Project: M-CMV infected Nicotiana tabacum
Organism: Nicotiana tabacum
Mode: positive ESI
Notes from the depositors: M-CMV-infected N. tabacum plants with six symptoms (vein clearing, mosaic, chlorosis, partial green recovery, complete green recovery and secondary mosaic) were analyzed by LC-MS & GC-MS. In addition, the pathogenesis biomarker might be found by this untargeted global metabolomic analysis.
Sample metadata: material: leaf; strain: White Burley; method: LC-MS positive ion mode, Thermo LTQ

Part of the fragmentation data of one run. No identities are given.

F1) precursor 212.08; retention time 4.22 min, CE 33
# strong (over 30%)
195.09

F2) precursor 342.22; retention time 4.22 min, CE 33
# strong (over 30%)
325.12

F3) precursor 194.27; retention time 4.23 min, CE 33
# strong (over 30%)
134.03
# medium (10 to 30%)
133.02,135.05

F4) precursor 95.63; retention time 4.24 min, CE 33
# strong (over 30%)
95.76
# weak (up to 10%)
67.00

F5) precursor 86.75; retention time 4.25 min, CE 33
# strong (over 30%)
86.80
# weak (up to 10%)
68.88

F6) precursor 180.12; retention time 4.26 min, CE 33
# strong (over 30%)
132.93,134.03,163.04
# medium (10 to 30%)
131.93,134.96,162.25
# weak (up to 10%)
147.00,147.97,151.01,161.07

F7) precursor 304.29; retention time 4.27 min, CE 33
# strong (over 30%)
286.85
# medium (10 to 30%)
199.08
# weak (up to 10%)
285.26

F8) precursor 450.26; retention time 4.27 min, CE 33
# strong (over 30%)
433.38

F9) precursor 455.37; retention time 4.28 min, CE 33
# strong (over 30%)
327.24,411.34
# medium (10 to 30%)
367.21,385.52,436.20,437.38
# weak (up to 10%)
311.22,328.37,374.39,412.33

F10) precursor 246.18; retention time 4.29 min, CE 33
# strong (over 30%)
228.22
# medium (10 to 30%)
87.97,102.02,106.06,229.25
# weak (up to 10%)
202.22

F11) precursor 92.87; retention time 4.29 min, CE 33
# strong (over 30%)
92.97
# medium (10 to 30%)
60.98

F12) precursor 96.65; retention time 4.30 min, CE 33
# strong (over 30%)
95.90,96.95

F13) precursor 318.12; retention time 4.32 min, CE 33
# strong (over 30%)
184.94,247.08,265.25,283.03
# weak (up to 10%)
167.21,229.21,264.56,299.33,300.34

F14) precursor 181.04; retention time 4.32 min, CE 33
# strong (over 30%)
132.92,134.08,163.04
# medium (10 to 30%)
135.00
# weak (up to 10%)
149.02,162.13,164.10

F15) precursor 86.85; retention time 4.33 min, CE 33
# strong (over 30%)
86.83
# weak (up to 10%)
69.00

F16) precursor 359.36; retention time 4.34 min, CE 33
# strong (over 30%)
313.20
# medium (10 to 30%)
312.34,314.18,317.25
# weak (up to 10%)
316.27,318.27

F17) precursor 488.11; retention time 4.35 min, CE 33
# strong (over 30%)
148.99,223.02
# weak (up to 10%)
167.11,434.76,470.53

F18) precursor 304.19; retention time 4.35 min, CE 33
# strong (over 30%)
286.87
# medium (10 to 30%)
135.02,199.07
# weak (up to 10%)
133.98,135.92,285.51,286.11

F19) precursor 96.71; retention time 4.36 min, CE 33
# strong (over 30%)
95.93,96.99

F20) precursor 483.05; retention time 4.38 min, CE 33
# strong (over 30%)
259.15,273.11,291.05
# weak (up to 10%)
241.20,433.18,464.55,465.35

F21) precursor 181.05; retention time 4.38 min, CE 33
# strong (over 30%)
133.08,134.09,163.01
# medium (10 to 30%)
132.13,135.02
# weak (up to 10%)
148.87,162.01,164.08

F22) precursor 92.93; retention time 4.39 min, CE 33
# strong (over 30%)
60.92,92.98
# weak (up to 10%)
74.91,90.95

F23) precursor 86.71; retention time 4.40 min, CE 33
# strong (over 30%)
86.85
# weak (up to 10%)
68.90

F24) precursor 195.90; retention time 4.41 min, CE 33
# strong (over 30%)
163.85
# medium (10 to 30%)
162.88,177.13
# weak (up to 10%)
134.02,178.07,179.12,181.55

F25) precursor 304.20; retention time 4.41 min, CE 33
# strong (over 30%)
286.83
# medium (10 to 30%)
199.25
# weak (up to 10%)
285.21,286.05

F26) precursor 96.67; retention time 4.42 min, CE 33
# strong (over 30%)
96.81
# weak (up to 10%)
55.01

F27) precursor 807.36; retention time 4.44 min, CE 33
# strong (over 30%)
613.50,645.43,775.46
# medium (10 to 30%)
684.48
# weak (up to 10%)
492.35,522.34,652.41

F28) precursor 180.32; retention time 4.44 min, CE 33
# strong (over 30%)
132.92,134.00,162.92
# medium (10 to 30%)
131.88,134.94,162.14
# weak (up to 10%)
147.99,161.02

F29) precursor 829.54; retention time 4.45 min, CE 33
# strong (over 30%)
797.56,798.57

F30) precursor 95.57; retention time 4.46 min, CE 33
# strong (over 30%)
94.93,95.88
